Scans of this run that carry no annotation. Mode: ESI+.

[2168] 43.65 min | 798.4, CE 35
m/z 669.5 : 100; 770.5 : 27; 780.6 : 11; 781.5 : 10; 753.6 : 4; 343.2 : 4; 779.7 : 3; 651.5 : 3; 726.5 : 3; 597.5 : 3; 571.5 : 2; 456.2 : 2

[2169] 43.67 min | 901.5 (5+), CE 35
m/z 1076.6 : 100; 1090.2 : 56; 857.7 : 41; 1044.2 : 37; 882.7 : 35; 998.1 : 30; 883.7 : 29; 881.9 : 28; 1062.0 : 25; 1015.7 : 23; 858.4 : 21; 1016.5 : 19; 1071.7 : 18; 801.4 : 17; 1144.2 : 16; 1075.7 : 15; 961.8 : 14; 1072.5 : 14; 853.9 : 12; 878.4 : 12; 980.2 : 10; 1138.2 : 10; 1033.6 : 10; 875.5 : 9; 871.1 : 9; 1132.4 : 9; 1110.2 : 8; 887.8 : 8; 999.0 : 8; 800.6 : 8; 1022.8 : 8; 1000.9 : 8; 1089.6 : 8; 872.8 : 8; 1057.5 : 7; 861.5 : 7

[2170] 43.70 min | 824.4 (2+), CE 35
m/z 732.7 : 100; 765.5 : 67; 1236.8 : 67; 1006.6 : 65; 674.3 : 63; 893.7 : 50; 636.5 : 36; 1135.8 : 35; 1402.8 : 35; 1501.8 : 26; 683.2 : 25; 723.7 : 24; 768.0 : 21; 1237.7 : 19; 1012.6 : 18; 807.3 : 17; 648.4 : 15; 747.4 : 15; 1218.6 : 14; 806.5 : 14; 1007.8 : 14; 1303.7 : 13; 619.1 : 13; 737.5 : 13; 665.3 : 13; 642.3 : 12; 1364.8 : 12; 755.5 : 12; 894.5 : 12; 624.4 : 12; 1172.7 : 11; 1502.9 : 11; 805.6 : 11; 815.5 : 11; 1117.7 : 11; 610.0 : 11

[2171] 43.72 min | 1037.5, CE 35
m/z 1020.7 : 100; 1019.7 : 68; 891.6 : 51; 699.6 : 43; 810.6 : 42; 1018.6 : 24; 874.7 : 24; 728.5 : 24; 571.4 : 24; 711.5 : 23; 909.5 : 20; 664.4 : 20; 873.6 : 19; 614.3 : 18; 809.7 : 15; 1002.6 : 13; 716.4 : 13; 424.3 : 13; 856.5 : 12; 339.3 : 12; 682.5 : 11; 950.6 : 11; 827.6 : 10; 863.6 : 10; 940.7 : 10; 467.3 : 10; 553.4 : 9; 642.5 : 9; 710.6 : 8; 554.4 : 8; 681.4 : 7; 683.5 : 7; 857.4 : 7; 596.5 : 6; 846.6 : 6; 535.9 : 6

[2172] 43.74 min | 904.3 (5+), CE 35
m/z 1090.3 : 100; 886.7 : 96; 882.2 : 85; 885.7 : 62; 858.4 : 61; 861.3 : 50; 871.8 : 49; 1138.3 : 48; 1048.1 : 46; 782.2 : 43; 1079.8 : 42; 975.5 : 42; 1144.2 : 42; 892.2 : 39; 1080.8 : 36; 860.4 : 34; 968.3 : 31; 878.0 : 30; 1001.1 : 30; 873.8 : 28; 875.6 : 27; 1089.4 : 26; 859.4 : 26; 872.8 : 26; 894.5 : 25; 854.1 : 25; 790.3 : 24; 837.2 : 24; 1132.5 : 23; 874.8 : 22; 1110.5 : 22; 891.6 : 22; 865.4 : 22; 1046.8 : 22; 870.8 : 21; 887.7 : 21

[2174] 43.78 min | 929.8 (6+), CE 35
m/z 866.3 : 100; 907.0 : 58; 1205.3 : 47; 903.4 : 45; 758.6 : 43; 998.8 : 37; 858.6 : 33; 1138.3 : 33; 960.7 : 32; 1144.2 : 31; 908.1 : 27; 1110.5 : 26; 911.9 : 22; 1181.9 : 22; 1133.8 : 22; 968.2 : 21; 1161.7 : 21; 1037.5 : 19; 896.7 : 17; 917.7 : 17; 900.3 : 16; 912.7 : 16; 943.4 : 15; 964.2 : 15; 1200.8 : 14; 857.8 : 14; 844.3 : 14; 1220.1 : 14; 915.0 : 14; 972.8 : 14; 1096.7 : 14; 875.2 : 14; 1296.7 : 13; 770.1 : 13; 1183.5 : 13; 882.6 : 13

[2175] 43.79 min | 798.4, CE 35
m/z 669.5 : 100; 770.6 : 28; 781.5 : 13; 780.6 : 10; 753.6 : 5; 779.7 : 4; 726.5 : 3; 343.4 : 3; 651.4 : 3; 758.6 : 3; 597.6 : 3; 571.5 : 2; 456.4 : 2; 763.5 : 2; 756.3 : 2

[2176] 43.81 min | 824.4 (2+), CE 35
m/z 1006.6 : 100; 1236.7 : 99; 732.5 : 98; 765.5 : 90; 674.3 : 83; 893.5 : 75; 1135.8 : 61; 636.6 : 45; 1402.7 : 41; 1501.8 : 38; 733.1 : 33; 768.2 : 30; 1012.7 : 29; 747.4 : 27; 665.0 : 27; 683.0 : 26; 1237.7 : 26; 723.5 : 25; 807.3 : 24; 1007.7 : 22; 648.4 : 21; 619.2 : 21; 806.4 : 20; 755.5 : 19; 894.7 : 18; 737.5 : 18; 1364.8 : 18; 1502.9 : 18; 1303.7 : 17; 1403.8 : 17; 815.6 : 16; 624.4 : 16; 994.6 : 16; 766.5 : 16; 991.5 : 15; 761.4 : 15

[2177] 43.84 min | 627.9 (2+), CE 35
m/z 880.4 : 100; 1008.6 : 90; 1107.8 : 71; 610.3 : 57; 442.3 : 49; 375.3 : 48; 609.4 : 45; 464.0 : 39; 730.5 : 35; 767.3 : 30; 583.2 : 26; 618.5 : 25; 619.2 : 25; 862.4 : 24; 944.7 : 24; 611.5 : 23; 601.6 : 21; 506.9 : 18; 599.4 : 17; 749.2 : 17; 247.2 : 16; 1109.0 : 16; 545.9 : 13; 1009.8 : 13; 606.6 : 13; 591.7 : 13; 551.6 : 12; 881.5 : 12; 475.7 : 12; 536.5 : 11; 604.8 : 11; 580.9 : 11; 612.6 : 10; 592.7 : 10; 990.4 : 10; 482.9 : 10

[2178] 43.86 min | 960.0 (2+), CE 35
m/z 927.5 : 100; 928.4 : 21; 937.9 : 10; 845.2 : 8; 813.1 : 6; 1105.5 : 6; 658.7 : 4; 697.4 : 4; 918.5 : 4; 813.8 : 3; 944.8 : 3; 919.7 : 3; 1267.1 : 3; 1041.6 : 3; 1202.7 : 3; 758.6 : 3; 950.4 : 3; 1201.9 : 3; 902.6 : 3; 717.6 : 3; 1045.5 : 3; 1103.6 : 2; 625.8 : 2; 941.2 : 2; 916.3 : 2; 1135.6 : 2; 789.1 : 2; 1104.3 : 2; 910.6 : 2; 933.7 : 2; 1315.5 : 2; 1126.7 : 2; 662.4 : 2; 808.9 : 2; 914.5 : 2

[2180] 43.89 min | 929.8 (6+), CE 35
m/z 866.3 : 100; 907.1 : 88; 1144.2 : 46; 998.9 : 43; 1138.2 : 42; 1133.6 : 42; 903.5 : 41; 1205.3 : 38; 758.6 : 36; 908.4 : 30; 1182.6 : 27; 968.5 : 26; 1037.8 : 24; 1200.8 : 24; 1161.7 : 24; 882.2 : 21; 912.4 : 21; 858.3 : 21; 857.3 : 20; 916.0 : 19; 911.5 : 19; 964.3 : 18; 972.7 : 18; 1110.6 : 18; 989.9 : 16; 896.7 : 16; 784.7 : 16; 770.3 : 15; 843.8 : 14; 859.0 : 13; 776.1 : 13; 1220.2 : 13; 1296.5 : 12; 844.7 : 12; 918.5 : 12; 899.8 : 12

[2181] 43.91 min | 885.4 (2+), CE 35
m/z 772.8 : 100; 783.6 : 70; 684.5 : 67; 571.4 : 44; 650.3 : 31; 1029.7 : 31; 440.4 : 29; 987.5 : 25; 1086.5 : 24; 1100.8 : 21; 784.6 : 19; 510.3 : 18; 423.1 : 17; 674.5 : 15; 685.5 : 14; 369.3 : 14; 1199.6 : 13; 1030.8 : 13; 662.4 : 12; 761.5 : 11; 763.8 : 11; 1260.8 : 10; 741.3 : 10; 1347.8 : 10; 988.5 : 9; 860.5 : 9; 1538.8 : 9; 652.3 : 9; 1101.8 : 8; 675.1 : 8; 651.4 : 8; 1087.6 : 8; 572.4 : 7; 395.1 : 7; 565.4 : 7; 1200.6 : 6

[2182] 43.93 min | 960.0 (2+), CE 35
m/z 927.7 : 100; 1364.9 : 34; 928.4 : 33; 824.5 : 30; 938.1 : 27; 813.2 : 22; 1347.8 : 21; 1236.9 : 20; 1006.7 : 20; 919.5 : 19; 1463.8 : 18; 939.0 : 18; 845.6 : 17; 765.6 : 16; 1135.9 : 15; 893.4 : 14; 1535.0 : 13; 766.5 : 13; 684.1 : 12; 1090.5 : 12; 1236.3 : 12; 1025.9 : 11; 945.1 : 11; 917.5 : 11; 1218.6 : 10; 941.6 : 10; 555.4 : 10; 1119.8 : 9; 942.7 : 9; 677.6 : 9; 814.2 : 9; 825.2 : 9; 438.0 : 9; 648.5 : 8; 1008.6 : 8; 537.4 : 8

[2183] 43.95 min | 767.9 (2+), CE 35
m/z 674.3 : 100; 1006.7 : 80; 893.6 : 74; 636.4 : 61; 749.4 : 56; 1289.8 : 41; 1388.8 : 40; 1236.8 : 40; 750.6 : 39; 747.6 : 36; 1135.7 : 35; 759.1 : 30; 682.9 : 27; 619.1 : 22; 665.2 : 21; 1238.0 : 19; 899.7 : 19; 624.4 : 18; 642.3 : 16; 511.1 : 14; 675.0 : 13; 648.5 : 13; 1007.7 : 12; 1190.6 : 11; 402.9 : 11; 1290.9 : 10; 600.9 : 10; 751.5 : 10; 894.4 : 10; 528.8 : 9; 732.7 : 9; 476.2 : 9; 573.6 : 9; 345.3 : 8; 656.7 : 8; 1119.8 : 8

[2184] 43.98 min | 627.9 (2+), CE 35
m/z 1107.6 : 100; 880.5 : 94; 610.2 : 89; 619.1 : 67; 609.4 : 57; 730.5 : 54; 375.3 : 54; 1008.6 : 50; 611.3 : 49; 749.7 : 46; 507.1 : 45; 862.4 : 41; 247.0 : 38; 488.2 : 36; 1108.7 : 36; 944.7 : 33; 457.5 : 24; 442.4 : 23; 601.3 : 22; 534.3 : 22; 541.2 : 22; 513.2 : 21; 843.9 : 20; 412.3 : 20; 767.9 : 19; 599.3 : 19; 593.5 : 18; 477.2 : 17; 879.9 : 17; 699.4 : 17; 1089.9 : 17; 585.4 : 16; 424.5 : 16; 266.4 : 15; 248.3 : 14; 556.3 : 13

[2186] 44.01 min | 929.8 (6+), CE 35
m/z 1138.4 : 100; 907.0 : 100; 1205.3 : 84; 903.4 : 78; 1200.9 : 76; 1133.6 : 75; 758.6 : 74; 866.3 : 73; 858.4 : 67; 1161.9 : 52; 1296.8 : 49; 1144.1 : 48; 1110.7 : 46; 896.5 : 45; 900.1 : 44; 1182.1 : 44; 770.3 : 44; 973.0 : 43; 918.0 : 41; 1144.7 : 41; 882.2 : 41; 998.6 : 40; 1183.5 : 40; 854.1 : 38; 911.0 : 38; 999.3 : 37; 915.6 : 36; 961.0 : 35; 1196.4 : 34; 1220.3 : 31; 1033.5 : 31; 1037.4 : 30; 964.3 : 29; 859.1 : 29; 960.4 : 28; 845.5 : 26

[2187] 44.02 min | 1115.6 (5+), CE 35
m/z 1103.5 : 100; 1100.0 : 69; 1099.2 : 49; 1229.1 : 48; 1257.4 : 34; 1344.3 : 25; 1056.4 : 25; 1213.1 : 23; 1200.2 : 23; 1286.0 : 21; 943.2 : 21; 964.2 : 19; 1445.6 : 18; 1102.8 : 18; 1343.3 : 17; 1043.6 : 16; 1270.0 : 15; 1184.3 : 15; 1159.5 : 15; 1335.1 : 14; 1266.8 : 14; 932.6 : 14; 845.0 : 14; 1225.1 : 13; 1241.5 : 13; 1175.3 : 12; 1175.9 : 12; 1045.8 : 12; 958.6 : 12; 1094.8 : 12; 1053.0 : 11; 965.0 : 11; 1413.6 : 11; 1220.5 : 11; 1446.5 : 11; 1096.3 : 10

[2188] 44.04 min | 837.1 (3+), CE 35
m/z 1063.5 : 100; 999.0 : 44; 760.7 : 42; 1098.7 : 38; 1099.3 : 32; 934.6 : 20; 935.3 : 18; 990.1 : 18; 799.1 : 17; 1149.9 : 16; 1149.2 : 12; 1124.9 : 11; 797.3 : 11; 262.2 : 10; 1054.8 : 9; 1067.4 : 9; 861.3 : 9; 1054.2 : 8; 825.5 : 8; 766.8 : 8; 990.8 : 8; 964.6 : 8; 689.5 : 7; 1417.7 : 7; 547.1 : 7; 732.6 : 6; 514.3 : 6; 755.2 : 6; 561.4 : 6; 1010.9 : 5; 817.5 : 5; 852.4 : 5; 296.1 : 5; 668.3 : 5; 793.3 : 5; 911.3 : 4

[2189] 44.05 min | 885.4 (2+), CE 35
m/z 772.6 : 100; 783.6 : 84; 684.5 : 81; 571.4 : 52; 1029.7 : 46; 650.3 : 36; 1100.8 : 33; 987.5 : 32; 440.3 : 31; 1086.5 : 29; 674.4 : 21; 510.4 : 18; 1260.7 : 18; 761.5 : 18; 369.3 : 15; 1199.7 : 15; 662.4 : 14; 423.1 : 14; 763.7 : 13; 741.2 : 13; 1347.8 : 12; 1538.7 : 12; 860.4 : 10; 866.7 : 9; 867.6 : 8; 865.5 : 8; 651.5 : 7; 652.3 : 7; 664.4 : 7; 395.1 : 6; 685.6 : 6; 784.7 : 6; 888.3 : 6; 1030.7 : 6; 509.7 : 6; 630.9 : 5

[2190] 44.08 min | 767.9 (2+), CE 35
m/z 674.6 : 100; 893.6 : 82; 1006.7 : 72; 749.7 : 66; 673.9 : 64; 636.4 : 56; 1007.7 : 43; 750.6 : 42; 758.9 : 42; 1388.8 : 40; 683.0 : 36; 1289.9 : 34; 1236.8 : 32; 619.0 : 30; 665.3 : 29; 1135.8 : 27; 648.4 : 25; 511.4 : 24; 747.5 : 22; 642.6 : 19; 894.6 : 19; 1390.0 : 19; 748.9 : 19; 619.8 : 18; 683.8 : 18; 899.8 : 18; 860.6 : 17; 751.5 : 16; 1290.8 : 16; 722.9 : 16; 577.9 : 15; 1237.9 : 14; 454.7 : 13; 637.4 : 13; 795.6 : 13; 503.9 : 13

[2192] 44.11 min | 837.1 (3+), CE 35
m/z 1063.8 : 100; 1063.2 : 96; 760.8 : 84; 998.9 : 80; 1099.4 : 74; 1098.7 : 71; 934.7 : 47; 990.5 : 36; 799.2 : 31; 1150.0 : 29; 935.3 : 28; 1149.2 : 28; 766.8 : 23; 1054.9 : 22; 1125.3 : 22; 262.2 : 21; 797.3 : 19; 1054.2 : 19; 964.6 : 18; 755.0 : 16; 689.5 : 16; 825.7 : 15; 732.7 : 13; 852.8 : 13; 546.9 : 13; 1124.6 : 12; 1116.3 : 12; 1067.8 : 12; 561.5 : 12; 989.8 : 12; 817.6 : 11; 861.1 : 11; 514.4 : 11; 793.3 : 10; 668.2 : 10; 367.1 : 10

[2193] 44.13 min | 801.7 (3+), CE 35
m/z 1115.3 : 100; 968.2 : 40; 1041.7 : 21; 904.2 : 20; 469.4 : 19; 1106.4 : 18; 939.6 : 16; 724.0 : 15; 597.5 : 13; 547.8 : 11; 672.5 : 10; 959.3 : 10; 790.1 : 9; 784.5 : 7; 783.6 : 7; 895.3 : 7; 733.0 : 7; 633.0 : 6; 1196.8 : 6; 580.4 : 5; 604.4 : 5; 710.4 : 5; 773.6 : 5; 1178.8 : 5; 922.8 : 4; 676.4 : 4; 671.5 : 4; 1139.7 : 4; 825.5 : 4; 667.4 : 4; 896.7 : 3; 1094.7 : 3; 1032.7 : 3; 322.2 : 3; 1052.7 : 3; 785.7 : 3

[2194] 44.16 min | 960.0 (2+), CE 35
m/z 1236.7 : 100; 1364.8 : 92; 927.5 : 92; 765.5 : 81; 1463.9 : 73; 1347.7 : 70; 1006.6 : 62; 945.4 : 59; 636.4 : 53; 893.4 : 51; 928.2 : 50; 1135.7 : 50; 1535.0 : 44; 456.2 : 42; 768.2 : 41; 917.1 : 41; 824.5 : 40; 1283.8 : 38; 938.8 : 37; 1026.4 : 35; 874.3 : 34; 1346.7 : 33; 941.9 : 28; 919.4 : 27; 1365.8 : 27; 1674.0 : 25; 1237.9 : 25; 1773.0 : 25; 732.6 : 23; 938.0 : 23; 942.8 : 22; 828.9 : 22; 555.4 : 21; 648.5 : 21; 913.6 : 19; 877.5 : 19

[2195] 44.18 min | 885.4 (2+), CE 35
m/z 772.8 : 100; 684.5 : 65; 783.6 : 65; 571.4 : 38; 1029.8 : 32; 987.5 : 28; 440.3 : 27; 650.3 : 27; 510.2 : 20; 1100.8 : 19; 369.3 : 19; 1086.5 : 18; 685.5 : 18; 784.6 : 17; 674.5 : 16; 423.1 : 14; 761.5 : 13; 763.8 : 12; 867.2 : 11; 1260.9 : 11; 1199.5 : 11; 988.5 : 11; 1030.8 : 10; 741.3 : 10; 662.4 : 10; 1347.9 : 9; 1087.7 : 9; 1101.8 : 9; 652.2 : 8; 675.1 : 8; 572.4 : 8; 1538.6 : 8; 561.2 : 8; 1200.5 : 7; 565.3 : 7; 651.4 : 6

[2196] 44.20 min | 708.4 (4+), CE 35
m/z 699.4 : 100; 690.3 : 89; 691.3 : 89; 673.5 : 44; 681.4 : 38; 585.3 : 37; 896.9 : 35; 595.1 : 33; 686.8 : 32; 526.5 : 30; 664.7 : 30; 882.4 : 30; 895.9 : 30; 968.7 : 29; 692.4 : 26; 500.2 : 25; 693.6 : 25; 776.1 : 25; 647.4 : 24; 740.8 : 24; 863.6 : 23; 897.9 : 23; 576.2 : 21; 883.0 : 21; 688.7 : 21; 764.7 : 21; 726.4 : 21; 677.2 : 21; 833.1 : 20; 732.7 : 20; 503.6 : 20; 446.1 : 19; 694.7 : 19; 608.0 : 18; 777.2 : 18; 536.6 : 17

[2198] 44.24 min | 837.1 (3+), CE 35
m/z 1063.5 : 100; 1099.0 : 76; 760.8 : 51; 998.9 : 46; 990.5 : 26; 934.6 : 21; 1054.5 : 21; 799.2 : 19; 1149.9 : 19; 935.3 : 17; 1125.0 : 16; 1149.2 : 15; 262.2 : 13; 766.8 : 11; 964.6 : 10; 732.8 : 10; 817.5 : 9; 755.1 : 9; 1064.4 : 9; 797.1 : 8; 1010.9 : 8; 561.5 : 8; 1067.8 : 8; 547.0 : 7; 668.2 : 7; 852.4 : 7; 1116.1 : 7; 689.6 : 6; 1067.2 : 6; 861.7 : 6; 514.2 : 6; 1417.7 : 5; 642.4 : 5; 818.7 : 5; 825.9 : 5; 861.0 : 5

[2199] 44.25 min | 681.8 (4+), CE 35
m/z 664.6 : 100; 663.6 : 62; 650.4 : 39; 641.3 : 38; 660.3 : 30; 665.5 : 28; 517.8 : 25; 617.4 : 24; 610.4 : 23; 635.5 : 22; 229.0 : 22; 653.6 : 21; 553.9 : 21; 609.5 : 20; 646.2 : 19; 554.5 : 19; 557.7 : 18; 659.4 : 18; 568.0 : 18; 389.1 : 16; 630.1 : 15; 552.6 : 15; 436.5 : 14; 326.5 : 14; 661.0 : 14; 536.6 : 13; 651.3 : 13; 652.5 : 11; 526.3 : 11; 648.5 : 11; 349.8 : 11; 390.4 : 11; 1082.5 : 11; 516.8 : 11; 621.3 : 10; 567.2 : 10

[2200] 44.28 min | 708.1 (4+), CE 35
m/z 691.3 : 100; 692.4 : 98; 693.5 : 73; 896.1 : 71; 776.3 : 66; 688.6 : 61; 877.2 : 61; 673.1 : 59; 841.7 : 57; 741.2 : 51; 642.2 : 50; 882.7 : 50; 430.8 : 48; 586.8 : 45; 696.0 : 45; 679.9 : 45; 632.6 : 45; 833.3 : 44; 615.7 : 41; 667.9 : 41; 423.8 : 40; 664.0 : 39; 535.9 : 36; 836.5 : 33; 650.9 : 31; 597.1 : 31; 687.8 : 31; 569.2 : 31; 917.7 : 30; 968.6 : 30; 676.7 : 29; 700.6 : 29; 723.6 : 29; 835.1 : 29; 891.4 : 29; 842.3 : 28

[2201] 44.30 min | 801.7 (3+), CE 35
m/z 1115.3 : 100; 968.1 : 33; 672.5 : 25; 904.0 : 23; 784.5 : 22; 783.6 : 20; 1041.7 : 19; 723.9 : 16; 469.4 : 15; 547.9 : 14; 1106.4 : 14; 671.5 : 13; 939.5 : 12; 773.6 : 12; 597.5 : 12; 968.8 : 9; 580.4 : 8; 604.4 : 7; 1196.7 : 6; 733.3 : 6; 1139.8 : 5; 959.3 : 5; 789.8 : 5; 766.3 : 5; 897.2 : 5; 1178.6 : 5; 632.8 : 5; 904.8 : 5; 782.5 : 5; 905.9 : 5; 710.3 : 5; 772.8 : 5; 687.2 : 4; 940.5 : 4; 322.2 : 4; 919.9 : 4

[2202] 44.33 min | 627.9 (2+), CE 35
m/z 609.3 : 100; 610.4 : 79; 542.5 : 28; 382.5 : 28; 569.1 : 26; 597.0 : 25; 514.6 : 24; 611.2 : 22; 592.6 : 22; 612.3 : 21; 880.8 : 21; 607.0 : 20; 491.0 : 20; 595.1 : 20; 513.3 : 20; 538.1 : 19; 497.6 : 19; 442.5 : 18; 533.0 : 17; 530.3 : 17; 1141.8 : 16; 512.6 : 16; 583.4 : 15; 461.3 : 14; 581.3 : 13; 615.3 : 13; 515.6 : 13; 531.6 : 13; 913.0 : 12; 599.6 : 12; 345.3 : 12; 231.2 : 12; 457.5 : 12; 552.8 : 12; 387.8 : 11; 199.3 : 11

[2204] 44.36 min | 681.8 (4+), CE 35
m/z 664.5 : 100; 674.2 : 72; 663.7 : 46; 519.5 : 32; 780.1 : 28; 504.0 : 23; 638.3 : 21; 631.7 : 19; 428.1 : 18; 665.5 : 18; 568.4 : 17; 554.3 : 16; 624.6 : 15; 636.5 : 15; 797.8 : 15; 562.3 : 15; 599.2 : 14; 620.4 : 14; 941.1 : 13; 1246.1 : 13; 601.0 : 13; 346.1 : 13; 654.7 : 13; 937.7 : 12; 641.9 : 12; 367.9 : 12; 622.5 : 11; 483.7 : 11; 582.3 : 11; 666.6 : 11; 646.2 : 11; 489.8 : 11; 610.5 : 11; 945.8 : 10; 660.3 : 10; 936.7 : 10

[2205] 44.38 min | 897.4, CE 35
m/z 798.6 : 100; 869.6 : 37; 669.4 : 34; 880.7 : 4; 879.7 : 4; 770.5 : 2; 783.8 : 2

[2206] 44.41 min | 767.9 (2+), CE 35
m/z 674.0 : 100; 674.7 : 78; 1006.7 : 70; 636.3 : 65; 893.6 : 64; 1236.8 : 64; 682.9 : 43; 665.4 : 42; 749.4 : 37; 750.4 : 32; 619.1 : 32; 1388.9 : 32; 624.5 : 31; 1289.8 : 30; 758.8 : 29; 1190.7 : 27; 747.5 : 26; 642.5 : 23; 637.4 : 21; 751.1 : 21; 899.6 : 21; 1135.5 : 20; 246.3 : 20; 1237.8 : 20; 511.2 : 19; 345.4 : 19; 894.5 : 14; 595.8 : 14; 503.9 : 14; 1007.6 : 14; 1091.0 : 13; 529.4 : 13; 403.1 : 13; 1389.9 : 12; 1059.6 : 12; 648.6 : 11

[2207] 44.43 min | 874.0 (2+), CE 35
m/z 768.2 : 100; 1236.8 : 87; 765.5 : 67; 1006.6 : 66; 732.5 : 55; 1135.8 : 48; 1364.7 : 46; 674.3 : 41; 636.5 : 39; 1347.8 : 38; 1501.9 : 35; 893.6 : 30; 856.5 : 29; 854.6 : 26; 1346.8 : 25; 723.5 : 23; 1111.7 : 23; 759.3 : 22; 1600.9 : 22; 860.6 : 21; 855.6 : 21; 683.1 : 17; 859.6 : 16; 747.5 : 16; 648.3 : 15; 1402.7 : 15; 742.7 : 15; 1237.8 : 15; 751.4 : 14; 1365.8 : 14; 761.3 : 14; 284.1 : 14; 991.5 : 13; 824.6 : 13; 1218.8 : 12; 511.4 : 12

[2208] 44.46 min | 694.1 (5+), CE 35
m/z 716.0 : 100; 716.8 : 74; 559.4 : 73; 936.8 : 68; 651.5 : 65; 616.1 : 60; 945.6 : 46; 560.2 : 44; 789.5 : 35; 880.2 : 33; 707.3 : 32; 652.2 : 32; 676.5 : 26; 740.5 : 24; 1110.4 : 23; 598.5 : 22; 708.1 : 21; 673.9 : 21; 643.2 : 20; 526.9 : 19; 679.9 : 16; 746.9 : 15; 928.1 : 15; 502.7 : 15; 946.3 : 14; 746.0 : 14; 607.5 : 14; 802.9 : 14; 790.2 : 13; 784.6 : 13; 778.1 : 13; 889.6 : 13; 723.0 : 13; 1074.8 : 12; 1119.4 : 12; 741.4 : 12

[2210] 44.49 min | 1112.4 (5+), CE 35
m/z 1225.2 : 100; 1196.6 : 61; 1171.6 : 52; 1282.2 : 51; 1053.3 : 45; 1253.5 : 44; 1438.1 : 40; 958.9 : 38; 1201.7 : 36; 1343.7 : 33; 953.6 : 29; 1045.8 : 27; 932.7 : 23; 1221.1 : 23; 836.9 : 23; 951.5 : 23; 1334.7 : 20; 1143.5 : 19; 1251.5 : 18; 1202.8 : 18; 959.6 : 17; 1437.3 : 17; 758.6 : 16; 1192.7 : 15; 1049.8 : 15; 1338.1 : 14; 1332.0 : 14; 1258.2 : 13; 1046.8 : 13; 1220.4 : 13; 952.5 : 13; 1288.9 : 13; 1439.2 : 12; 1335.7 : 11; 779.5 : 11; 1249.0 : 11

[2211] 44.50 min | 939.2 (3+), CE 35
m/z 1236.7 : 100; 1168.8 : 67; 1452.0 : 60; 1237.7 : 53; 669.5 : 52; 584.9 : 50; 893.6 : 48; 1069.7 : 47; 1074.9 : 46; 765.4 : 45; 526.7 : 44; 1281.8 : 42; 1352.9 : 38; 1090.8 : 38; 1453.0 : 36; 1364.8 : 35; 1125.5 : 35; 1335.7 : 33; 1171.0 : 33; 1286.6 : 30; 1169.8 : 29; 1074.1 : 28; 1006.7 : 28; 1091.5 : 27; 677.0 : 27; 1282.9 : 26; 1136.0 : 26; 535.5 : 25; 1353.9 : 23; 1218.7 : 23; 1463.9 : 23; 636.4 : 22; 1348.0 : 22; 1347.1 : 20; 1285.9 : 20; 1238.4 : 20

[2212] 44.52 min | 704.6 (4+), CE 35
m/z 576.0 : 100; 732.5 : 69; 832.4 : 64; 687.5 : 61; 834.9 : 53; 953.8 : 49; 883.1 : 48; 874.2 : 46; 960.2 : 42; 776.1 : 41; 457.4 : 38; 695.1 : 36; 661.6 : 35; 677.1 : 35; 611.1 : 34; 620.7 : 33; 641.5 : 32; 655.3 : 32; 824.8 : 32; 633.7 : 31; 526.4 : 29; 775.1 : 28; 758.8 : 27; 628.4 : 27; 469.0 : 27; 913.8 : 26; 654.5 : 26; 584.5 : 26; 696.3 : 26; 794.6 : 25; 429.4 : 25; 686.4 : 25; 668.0 : 23; 818.6 : 22; 768.0 : 21; 923.7 : 21

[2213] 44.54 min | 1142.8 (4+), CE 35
m/z 1438.0 : 100; 1437.3 : 68; 1438.7 : 68; 959.0 : 65; 932.7 : 64; 1045.8 : 63; 1202.0 : 56; 1213.1 : 46; 1251.2 : 44; 1429.1 : 43; 836.9 : 42; 951.3 : 41; 953.4 : 40; 1258.7 : 39; 1169.6 : 37; 1110.9 : 35; 1337.9 : 33; 1288.9 : 32; 1259.6 : 32; 1175.4 : 31; 758.5 : 31; 1695.1 : 29; 1203.0 : 28; 839.4 : 28; 1130.1 : 28; 848.3 : 25; 1046.7 : 25; 845.6 : 24; 1127.4 : 23; 952.2 : 23; 1430.2 : 22; 1332.5 : 22; 1539.8 : 21; 1678.1 : 19; 1201.3 : 19; 1325.7 : 18

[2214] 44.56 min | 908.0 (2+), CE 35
m/z 1037.7 : 100; 760.4 : 25; 889.8 : 15; 1324.8 : 11; 778.5 : 10; 875.6 : 9; 1150.7 : 9; 742.4 : 9; 560.2 : 7; 699.4 : 6; 1237.8 : 6; 1098.4 : 4; 1145.3 : 4; 1138.3 : 4; 741.7 : 4; 629.3 : 4; 779.5 : 4; 1144.6 : 4; 647.5 : 3; 940.4 : 3; 885.2 : 3; 859.2 : 3; 827.5 : 3; 873.3 : 3; 887.4 : 3; 893.1 : 3; 665.5 : 3; 876.7 : 3; 784.8 : 3; 871.4 : 3; 872.2 : 3; 854.1 : 3; 878.7 : 3; 1075.5 : 3; 571.5 : 3; 1133.1 : 3

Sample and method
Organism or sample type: Homo sapiens
Mass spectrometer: Thermo LTQ XL
Material: sweat
Method: gel loaded with 2ug_Protein
Fraction: gel slice J
Treatment: exercise on treadmill
This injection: chromatography: Reversed phase; Easy-Spray PepMap 50µm x 150µm, 100Å, 2µm
Study: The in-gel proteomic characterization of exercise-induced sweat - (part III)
